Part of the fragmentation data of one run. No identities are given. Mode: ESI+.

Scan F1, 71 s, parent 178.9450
95.0826 7
98.9938 10
100.0763 16
101.0027 100
102.0101 17
107.0013 8
107.9939 9
108.9952 7
116.0042 7
117.0025 9
137.0029 8
137.9994 8
138.9961 7
140.0140 11
146.0057 7
147.0028 9
158.9724 7
162.9756 12

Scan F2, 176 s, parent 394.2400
124.0855 4
173.0975 4
181.0817 4
211.1546 4
213.9839 4
236.9128 4
260.0863 4
261.1048 4
315.1506 5
316.1124 4
345.1814 4
358.2220 27
376.2299 100
376.2961 5
377.2328 36
378.2334 7
392.2204 11
394.2410 88

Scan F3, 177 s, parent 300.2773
71.0860 4
93.0691 4
113.9946 4
142.0288 4
154.0399 4
181.0237 4
203.0549 4
221.9617 4
223.0911 6
225.1108 4
238.1245 4
240.9837 4
257.2455 12
257.9806 6
262.1609 4
264.2339 4
283.1122 4
300.2782 100

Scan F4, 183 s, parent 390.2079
111.0201 16
111.0453 17
113.0065 18
137.1008 16
141.0723 20
144.0307 17
148.0377 16
157.1084 17
161.0545 17
209.1323 24
256.0134 17
273.9830 19
291.1340 31
309.1169 16
344.2057 17
358.2210 33
376.2306 100
390.2063 42

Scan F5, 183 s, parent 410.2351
71.9140 11
140.0552 13
153.0573 12
166.0698 36
167.0784 11
180.0868 18
207.1088 13
233.1507 11
234.0968 11
262.1263 36
280.1369 18
344.2050 14
374.2109 13
390.2071 12
392.2234 47
393.2280 14
408.2201 34
410.2351 100

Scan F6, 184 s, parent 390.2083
95.0457 18
106.1014 17
137.0392 31
152.0529 22
154.0780 21
179.0236 20
187.1100 28
243.0951 20
288.9611 18
302.0956 20
342.1877 25
344.2189 19
358.2249 21
360.1965 43
364.9138 17
374.2119 22
376.2289 100
390.2093 33

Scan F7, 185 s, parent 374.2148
147.1187 7
151.0579 8
170.0939 8
178.0745 13
206.8672 9
219.1003 7
222.0771 8
227.1089 7
229.1200 7
231.1066 9
237.0750 7
246.1246 7
260.1151 7
266.1394 8
294.7341 10
319.2054 8
342.1851 15
374.2129 100

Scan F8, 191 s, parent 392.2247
108.0640 9
134.1038 10
146.0968 8
167.0884 8
183.0778 7
245.1440 9
253.1073 7
264.1333 8
288.2033 8
290.1528 8
298.1815 8
351.1416 7
360.2003 10
369.1724 9
374.2125 15
376.2261 17
390.2104 12
392.2253 100

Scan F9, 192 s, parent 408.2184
140.0529 6
149.0394 6
166.0667 11
181.0944 7
223.1304 6
224.1114 8
232.0806 6
239.0836 5
278.1226 31
335.1857 9
356.1664 7
373.2063 5
376.2259 10
389.1936 7
390.2068 11
405.1876 10
406.2084 14
408.2208 100

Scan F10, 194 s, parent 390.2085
107.0487 16
107.0899 13
108.0581 12
143.0912 11
152.0530 15
157.0735 11
171.0846 12
210.0948 16
233.1296 11
234.1518 12
293.1479 11
340.1687 12
372.2002 43
373.1984 28
374.2110 13
374.2635 11
375.2153 14
390.2081 100

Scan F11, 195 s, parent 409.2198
95.0826 6
166.0692 15
180.0834 7
195.1005 8
223.0972 6
223.1297 8
224.1121 7
278.1196 7
335.1826 7
359.1858 6
365.1974 12
376.2262 14
388.1952 6
390.2197 9
391.2210 12
392.2334 10
407.2055 20
409.2213 100

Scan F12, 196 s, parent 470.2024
97.0110 13
97.0587 9
133.0780 7
141.0651 8
163.0764 6
207.1166 7
225.1279 6
226.8813 7
250.1260 34
252.1220 9
283.1209 7
359.2443 7
375.8416 6
390.2078 9
413.2889 11
414.2726 7
462.3976 6
470.2043 100

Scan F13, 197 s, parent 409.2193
139.0604 9
149.1000 10
164.0587 7
166.0667 27
223.1283 8
234.0905 8
251.1732 9
271.0321 8
310.9984 8
340.1632 7
355.1919 7
365.1858 19
373.1988 10
376.2309 8
390.2044 15
406.2072 9
407.1784 8
409.2189 100

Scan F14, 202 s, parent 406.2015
117.0677 36
148.1150 38
152.0537 35
166.0713 34
168.0469 33
185.0708 38
187.0935 35
191.0700 34
276.1216 34
357.1948 49
376.2236 63
386.1868 38
388.1991 37
390.2119 70
391.2081 100
403.2065 43
404.2141 42
406.2022 62

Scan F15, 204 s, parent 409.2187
133.0985 3
135.0426 3
223.0957 6
223.1313 5
335.1854 3
353.1871 3
357.2059 3
363.1729 3
365.1923 14
372.2036 3
376.2319 3
388.8901 4
390.2095 4
391.2102 7
392.2154 3
393.2242 3
407.2044 11
409.2198 100

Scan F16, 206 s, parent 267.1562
117.0685 6
141.9528 5
162.9771 6
166.0558 6
179.0872 6
181.0851 5
186.0983 6
187.1233 7
191.9568 5
200.0877 6
205.0931 7
225.2531 5
228.1088 6
240.0138 5
246.1110 5
247.1331 12
265.1392 20
267.1558 100

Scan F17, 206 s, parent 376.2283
118.0482 10
131.0901 10
135.0875 10
161.0745 8
164.0868 10
166.0635 12
195.0827 9
233.0927 10
245.1253 16
267.8891 9
274.1686 11
275.1649 8
288.0750 9
331.1892 8
358.2179 100
359.2235 34
360.2288 12
374.1645 15

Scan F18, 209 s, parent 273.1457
95.0521 10
171.0714 8
187.1043 8
191.1057 11
208.1000 8
209.0284 8
209.1176 9
211.0302 8
211.0620 8
213.0880 9
214.9227 8
217.0166 8
225.1132 11
228.1269 8
231.1789 8
271.1365 14
271.1862 25
273.1451 100

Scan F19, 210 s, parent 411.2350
165.0520 5
223.0936 14
233.1156 12
251.1606 4
265.1352 5
308.1584 5
335.1857 5
340.1710 4
358.1782 6
365.1920 16
366.1986 4
390.2108 5
391.2104 4
393.2214 5
394.2256 4
408.2174 5
409.2212 25
411.2347 100

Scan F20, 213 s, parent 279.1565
115.0658 10
126.0396 10
136.0468 8
136.9956 9
161.0542 11
180.9467 13
194.1242 9
201.1617 8
203.1040 22
204.1095 8
223.0714 10
235.1329 14
237.0412 9
254.1152 9
255.1919 9
264.0912 9
277.1404 53
279.1567 100

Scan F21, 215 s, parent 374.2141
131.0832 6
177.0940 6
184.1242 6
192.9674 6
198.1217 6
228.0997 7
235.2032 6
251.0533 6
255.1856 7
281.1247 7
288.9268 6
293.1064 7
297.0724 6
331.2011 6
338.2313 7
358.2194 15
362.3324 7
374.2149 100

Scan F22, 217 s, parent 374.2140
107.0856 13
163.1042 12
177.0529 13
190.0808 14
215.1062 14
221.1121 13
237.1119 12
249.1805 16
251.1512 12
262.0189 12
288.1291 17
288.9270 15
313.1699 15
338.2402 13
341.9055 16
342.1912 20
359.1911 14
374.2124 100

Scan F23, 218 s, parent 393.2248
119.0733 6
151.1142 6
205.0813 9
247.1300 8
263.1382 6
276.1407 14
279.1980 8
283.1172 6
339.2058 6
345.1665 10
347.1797 20
348.2313 6
349.1887 7
358.2177 26
359.2147 7
374.2159 14
391.2055 27
393.2250 100

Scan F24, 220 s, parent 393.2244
107.9669 5
165.0698 5
180.0848 5
221.0787 6
233.1005 5
262.1240 10
305.1784 5
313.1784 6
329.1729 6
347.1804 35
348.1963 9
358.2173 12
359.2207 7
362.8783 5
375.2105 9
377.2260 7
391.2112 28
393.2249 100

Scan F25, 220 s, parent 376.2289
114.0348 5
131.0924 7
139.0562 6
145.1002 8
152.0577 6
153.0680 8
170.1043 7
180.0955 5
200.0624 7
221.1142 7
237.9800 9
258.0680 6
262.1832 6
306.8740 6
321.2535 6
326.1967 6
358.2111 25
376.2286 100

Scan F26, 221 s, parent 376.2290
105.0727 3
139.0579 5
162.9823 3
168.0599 4
177.0953 4
182.0024 4
188.0804 3
241.1284 3
313.1921 3
314.9105 3
326.1940 3
335.1530 3
343.2207 3
348.8892 3
358.2157 7
359.2196 6
374.2117 11
376.2293 100

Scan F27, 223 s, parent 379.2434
93.0863 4
150.0421 4
195.1008 5
208.9939 5
259.1082 5
280.2345 5
285.9979 5
318.1645 5
336.1555 6
340.1522 6
352.2914 4
359.2113 7
361.2271 5
365.3660 4
376.2298 18
377.2303 35
377.2826 5
379.2461 100

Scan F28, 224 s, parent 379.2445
105.0663 5
118.0308 6
129.0945 5
132.0373 6
140.1514 6
149.0634 5
188.0527 5
209.1145 6
236.1440 5
260.1180 5
277.9398 5
279.1955 7
302.3439 6
303.1577 6
376.2262 11
377.1343 8
377.2308 45
379.2443 100

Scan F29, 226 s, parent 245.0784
91.0561 7
123.0411 9
135.0827 7
157.0431 7
162.0457 7
162.0736 8
163.0709 7
167.0779 8
168.0828 7
173.0867 7
178.1003 7
183.1611 7
192.1000 8
194.0664 7
203.1013 25
214.0995 8
243.0829 9
245.0764 100

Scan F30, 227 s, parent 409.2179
189.0914 13
219.0561 17
223.0909 15
223.1301 24
232.1303 11
277.1288 15
295.1495 13
307.1554 13
326.0981 11
333.1679 13
343.0618 11
359.2249 11
375.2174 13
389.1856 20
390.2065 22
391.2051 13
407.2057 41
409.2178 100

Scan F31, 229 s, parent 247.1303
115.9771 5
149.0903 5
164.0562 6
178.0712 5
179.0553 6
182.0774 6
187.0879 6
190.0753 5
190.9626 7
192.0864 5
200.0764 6
205.1006 6
210.0909 5
214.1002 5
229.1651 5
231.0975 5
245.0817 19
247.1313 100

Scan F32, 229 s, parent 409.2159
189.0750 11
221.0964 11
223.1300 13
229.1440 11
261.0789 11
273.1694 11
295.1443 13
305.1818 12
307.1564 18
340.1708 19
347.1836 11
348.8703 12
365.1890 15
390.2085 16
391.2023 12
393.2262 21
407.2027 35
409.2198 100

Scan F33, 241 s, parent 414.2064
176.1417 38
178.0951 15
187.0717 9
187.2023 10
221.0756 10
230.9674 9
235.1305 10
238.0935 10
263.1315 11
295.1887 9
327.1556 9
392.3713 9
393.2234 16
394.2186 9
396.1917 44
397.1976 23
398.2835 10
414.2062 100

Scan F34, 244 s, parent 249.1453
150.0568 4
161.1403 3
164.9652 3
168.9099 3
169.0004 3
174.0993 3
176.0851 3
180.9823 3
183.0081 3
185.0926 3
202.0777 4
215.1035 3
219.1094 3
223.1523 3
227.0312 3
238.1552 3
247.1306 13
249.1451 100

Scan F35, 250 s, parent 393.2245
140.0502 6
161.0955 7
205.0822 10
234.1591 5
235.1318 6
249.1504 7
331.2221 10
342.1839 14
347.1861 13
348.1862 6
356.2018 9
357.2065 6
374.2165 14
375.2137 10
376.2150 6
377.2287 11
391.2083 12
393.2248 100

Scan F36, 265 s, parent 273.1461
93.9526 7
111.0788 7
121.0690 8
136.9773 7
149.0565 7
169.9826 9
181.1604 7
195.0970 11
216.9407 7
225.2206 12
231.9671 7
233.0414 7
252.1208 7
253.1141 7
262.0837 7
271.0326 10
271.1312 17
273.1460 100

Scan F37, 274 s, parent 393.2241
152.0476 12
181.0571 10
192.1193 10
205.0817 45
206.0776 8
222.1687 9
235.1314 13
261.9702 10
305.1726 24
315.1571 11
345.1719 13
347.1844 40
348.1833 15
371.0099 9
374.2093 19
375.2157 11
391.2102 46
393.2245 100

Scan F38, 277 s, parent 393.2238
135.0457 11
141.1026 9
205.0836 43
223.1357 10
245.1169 11
249.1048 14
253.1483 10
265.1530 9
275.1597 9
277.1379 15
293.0756 10
305.1676 26
335.1881 12
347.1826 52
374.2130 10
376.2134 9
391.2104 36
393.2241 100

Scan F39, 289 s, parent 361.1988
119.0896 5
121.1019 6
158.9623 4
181.0800 4
188.1569 5
232.1125 4
264.9138 5
270.0667 5
271.2095 5
285.1808 4
289.1811 6
317.1681 7
323.0078 6
324.3650 6
329.1861 5
359.1840 6
359.2166 5
361.1994 100

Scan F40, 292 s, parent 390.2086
108.0206 26
124.9717 13
205.0837 37
223.1298 100
233.0623 15
247.1738 14
251.1269 23
257.1575 14
291.1550 29
305.1661 18
318.1802 28
347.1804 37
358.1839 25
359.2007 14
372.2104 19
373.1969 14
375.2131 28
390.2075 31

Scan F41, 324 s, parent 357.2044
93.0766 97
128.0609 66
132.0876 71
140.0525 73
145.0641 81
157.0955 64
173.0972 71
183.1423 100
230.9249 93
272.1470 69
279.2089 80
281.1812 66
284.1124 73
291.9080 66
304.1601 85
336.9219 68
337.8943 90
355.1208 68

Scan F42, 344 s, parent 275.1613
107.0878 7
109.0638 8
114.0307 10
121.1062 8
134.9512 10
165.0905 9
167.1658 7
214.9156 9
216.9436 9
219.0918 9
228.1963 8
231.1357 9
234.1182 9
234.9498 10
248.9327 7
250.9433 10
273.1895 14
275.1620 100

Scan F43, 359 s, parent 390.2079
205.0807 23
205.1077 28
207.9480 13
223.1295 30
234.1578 29
235.1275 62
249.1446 46
275.1615 18
289.1733 17
295.1513 15
307.1553 28
317.1712 18
329.1692 41
347.1812 100
359.2237 100
375.2115 13
388.3136 19
390.2076 18

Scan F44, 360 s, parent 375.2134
119.0473 3
147.0826 4
149.0904 6
151.1094 3
176.1193 3
194.1258 4
205.1362 4
213.0736 3
223.1287 8
235.1298 8
251.1829 4
275.1598 4
290.1836 6
329.1729 11
331.1843 6
335.9441 4
373.1952 6
375.2135 100

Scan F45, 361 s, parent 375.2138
157.1007 5
187.0744 5
189.0888 7
191.1058 7
197.0867 5
215.1121 5
223.1318 9
235.1285 11
251.1323 5
254.7472 5
275.1617 5
289.1707 5
329.1718 14
331.1877 5
341.2126 5
358.2064 5
373.1990 8
375.2145 100

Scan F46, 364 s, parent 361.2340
123.1009 2
133.0641 2
139.0809 2
154.1362 2
185.1169 5
187.1126 2
233.1490 2
262.1705 2
278.1703 2
279.1709 2
288.0381 2
293.1709 3
297.1852 3
327.2318 2
328.2679 3
332.8832 2
359.2191 28
361.2346 100

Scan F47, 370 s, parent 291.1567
79.0429 6
148.0834 5
160.1318 11
173.1339 6
185.0977 11
188.9053 5
195.1355 7
196.1042 6
197.0261 5
220.9453 6
227.1473 6
234.0690 6
245.1530 8
259.1208 6
273.1859 11
275.1927 5
289.1386 9
289.1756 100

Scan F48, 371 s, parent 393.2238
223.1293 64
224.1299 9
235.1295 18
249.1472 6
251.1221 8
275.1631 12
289.1776 13
291.1578 100
292.1595 19
301.1808 7
317.1689 20
318.1793 19
333.2009 8
335.1777 6
347.1790 15
359.2220 19
375.2122 6
393.2227 50

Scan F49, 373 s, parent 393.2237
175.0709 10
223.1309 100
224.1310 14
235.1321 22
251.1231 20
275.1601 11
289.1760 16
291.1559 45
295.1553 12
317.1741 14
318.1807 18
329.1727 10
333.2042 25
347.1809 30
359.2159 10
361.2338 18
375.2127 11
393.2239 50

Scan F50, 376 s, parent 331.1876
163.1092 9
174.0545 10
192.1108 28
193.0827 31
199.1653 11
203.1047 18
227.1399 13
233.1143 49
234.1163 13
244.1479 9
265.0625 9
273.1421 10
285.1455 100
286.1500 30
304.9142 10
313.1788 11
329.2040 13
331.1901 56

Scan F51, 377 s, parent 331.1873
110.0322 11
133.1029 11
181.0778 11
193.0847 61
204.1102 19
218.9940 12
233.1155 100
234.1186 24
235.8994 10
249.1362 11
273.1454 51
274.1484 12
275.1530 11
283.1738 10
285.1484 45
321.1603 12
329.1687 13
331.1848 82

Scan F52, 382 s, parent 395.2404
93.0688 7
191.1081 15
223.1302 31
234.2271 10
235.1288 79
249.1469 26
261.1472 14
277.1391 10
305.1326 10
307.1498 14
308.1540 10
333.1967 9
347.1815 13
352.8700 8
359.2138 9
361.2341 64
393.2201 16
395.2381 100

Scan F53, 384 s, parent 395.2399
191.1001 7
205.1240 6
221.1080 7
223.1320 19
233.1505 12
235.1296 61
236.1335 14
249.1448 34
261.1477 9
291.1597 12
307.1536 12
333.2019 8
347.1793 10
348.1802 7
361.2341 42
362.2385 12
393.2251 13
395.2401 100

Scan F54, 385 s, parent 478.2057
107.0834 7
185.0921 6
187.0850 7
220.0793 6
229.1107 8
277.0712 7
291.1263 6
319.2335 6
335.8559 7
344.2570 24
345.2597 8
365.1524 8
366.2408 16
396.1292 7
421.8341 7
427.9058 7
470.1408 6
478.2039 100

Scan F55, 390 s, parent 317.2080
111.0828 7
122.0651 7
133.1030 7
149.1437 10
159.1151 7
200.0932 7
201.0883 7
217.1506 8
220.8744 8
233.1077 7
242.2822 11
245.1563 8
269.7458 10
271.1675 7
290.2171 7
315.1451 8
315.2246 20
317.2073 100

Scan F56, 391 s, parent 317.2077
107.0814 7
121.0688 8
135.0434 7
140.9727 8
162.0686 7
171.1155 7
177.0898 8
191.0973 8
245.2249 7
271.1936 8
273.1857 12
277.1608 8
280.1843 8
309.1758 7
312.0697 7
315.1712 7
315.2249 13
317.2088 100

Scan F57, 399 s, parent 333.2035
123.0396 19
127.1481 10
152.0802 16
165.0539 18
191.1034 28
232.1427 100
233.1470 25
236.1503 13
245.1524 12
246.1571 37
247.1592 11
264.1331 18
265.1337 10
273.1455 42
287.1604 46
318.9031 10
331.1867 13
333.2019 59

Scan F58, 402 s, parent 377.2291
177.0902 10
191.1053 22
194.1267 12
220.1478 11
221.1568 10
223.1332 12
235.1311 16
249.1438 13
253.1363 10
275.1549 14
289.1437 16
291.1562 49
301.1405 37
301.1762 12
361.2397 11
375.2139 19
375.2435 11
377.2282 100

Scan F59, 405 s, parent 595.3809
199.0891 2
230.1118 2
268.0841 2
289.1687 2
290.1116 3
292.0778 2
294.9591 2
303.2007 2
315.1959 3
335.1192 2
336.1329 2
352.8849 2
365.2130 2
377.2191 2
439.0397 2
593.3653 3
593.4089 2
595.3813 100

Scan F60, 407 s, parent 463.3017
167.0572 8
184.1265 9
186.1386 8
195.1073 8
233.0709 9
249.0920 8
262.1536 9
269.1181 8
284.1624 8
285.1631 8
312.1606 8
331.2320 9
387.1172 8
390.3429 11
392.2129 9
419.2501 8
453.0367 9
463.3013 100

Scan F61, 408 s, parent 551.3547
111.0176 2
186.0790 2
191.0531 2
193.9360 2
199.0876 2
214.1144 2
232.1482 2
237.1390 2
259.1252 2
271.1398 2
278.8596 2
333.1983 2
395.1155 2
420.1759 2
425.2192 2
434.8978 2
443.6895 2
551.3541 100

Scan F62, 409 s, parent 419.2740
149.0259 8
165.0856 5
167.0694 7
193.0798 8
195.0744 5
217.1162 7
219.0972 8
263.1624 6
273.1021 5
275.1278 7
287.1629 10
299.1584 8
332.1553 7
359.2161 6
385.2378 12
387.2510 7
417.2652 6
419.2768 100

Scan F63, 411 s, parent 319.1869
149.0973 7
175.1074 7
191.1023 7
193.0869 6
217.1012 9
218.1435 6
243.1315 6
248.1744 7
259.2839 7
261.1203 7
262.1473 8
271.1627 6
275.1598 52
275.2041 8
276.1685 7
299.1992 6
317.2086 12
319.1876 100

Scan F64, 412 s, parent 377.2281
132.0898 6
180.0604 6
209.1143 9
248.1675 8
261.1492 6
263.1620 7
275.1596 20
279.1578 11
289.1758 13
290.1779 6
307.2093 6
330.1788 6
331.1918 9
359.2196 8
360.2256 10
361.2371 7
375.2500 100
377.2331 53

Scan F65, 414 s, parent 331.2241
114.0899 5
141.0505 5
192.1077 6
193.0836 10
204.1095 9
213.1574 9
233.1198 6
245.1096 24
246.1169 9
247.1268 6
249.0764 5
260.2206 7
273.1486 11
283.1134 5
293.2287 6
329.1554 6
329.2485 6
331.2237 100

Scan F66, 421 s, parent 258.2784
133.1020 6
135.0547 7
137.0932 7
140.1842 7
157.1326 6
166.0887 8
183.1151 7
189.1676 7
190.9814 7
194.1243 7
195.1322 7
216.8694 7
217.9200 6
219.0985 7
237.1081 8
239.2614 8
256.2643 18
258.2778 100

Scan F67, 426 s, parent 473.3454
147.0847 6
217.0720 5
224.9064 5
226.9518 6
261.1076 5
271.1498 5
285.1163 5
327.2309 5
359.1680 5
360.2325 5
378.8835 5
389.1213 6
412.1330 6
415.8099 4
444.1510 4
448.9752 5
471.3759 5
473.3422 100

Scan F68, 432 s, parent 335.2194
135.0748 7
147.0770 7
193.1161 6
205.1268 6
206.1273 50
207.1293 9
223.1296 17
234.1572 26
235.1305 93
236.1339 16
247.1315 21
247.1634 8
248.1348 7
275.1623 70
276.1628 20
317.2089 18
333.2070 12
335.2194 100

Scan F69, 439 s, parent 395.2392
110.0334 18
127.0339 9
194.1269 23
195.1321 24
207.0993 17
209.1153 15
220.2628 10
221.1144 18
223.1294 76
224.1342 19
235.1297 100
236.1317 20
249.1476 43
269.1270 14
283.1511 33
284.1569 14
393.2184 13
395.2417 22

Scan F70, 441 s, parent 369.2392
109.0991 4
119.0886 4
164.0768 4
204.1085 4
205.0801 35
219.0976 4
232.9350 3
252.1491 3
259.0475 4
265.1429 5
279.2061 4
292.2351 4
300.1510 3
327.2007 4
346.6919 3
354.9753 3
367.1565 3
369.2416 100

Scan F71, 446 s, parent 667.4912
221.1111 6
249.1112 7
273.1397 7
301.1755 7
341.2173 6
342.1665 6
343.2221 10
345.2407 100
346.2427 39
347.1844 7
347.2217 11
348.2821 12
348.9110 8
433.1798 7
561.4031 8
580.0031 8
664.4252 6
664.4951 9

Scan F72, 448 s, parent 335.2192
133.0956 14
181.0839 30
193.0839 99
195.0968 18
208.1372 15
219.1415 14
233.1096 18
234.1586 15
235.1351 17
245.2063 16
258.2726 22
273.1726 15
294.9049 17
312.9494 14
321.2355 16
327.0404 18
333.2422 100
335.2231 32

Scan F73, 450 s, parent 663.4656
193.1197 4
198.1079 5
226.9501 4
267.0951 4
271.0520 4
314.9846 4
342.1448 5
342.2133 5
343.2300 9
345.2386 100
346.2420 6
442.8190 5
452.8559 4
496.2718 4
500.8313 4
613.2534 4
661.4723 5
663.4659 21

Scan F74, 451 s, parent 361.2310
121.1027 6
158.9639 14
159.9599 7
186.1010 6
187.1170 6
188.1129 5
204.1054 5
226.9562 11
235.1285 9
257.1957 5
263.2057 5
276.1413 6
313.1776 9
314.9843 6
343.2904 7
359.2131 10
359.3418 5
361.2340 100

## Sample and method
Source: Cyanobacteria
MS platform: maXis
Preparation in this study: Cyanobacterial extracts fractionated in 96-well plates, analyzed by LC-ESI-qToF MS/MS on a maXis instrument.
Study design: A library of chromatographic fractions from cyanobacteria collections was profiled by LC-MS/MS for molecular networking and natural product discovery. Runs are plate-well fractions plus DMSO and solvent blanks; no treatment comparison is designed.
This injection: method: LC-ESI-qToF MS/MS, maXis
Title: Cyanobacteria
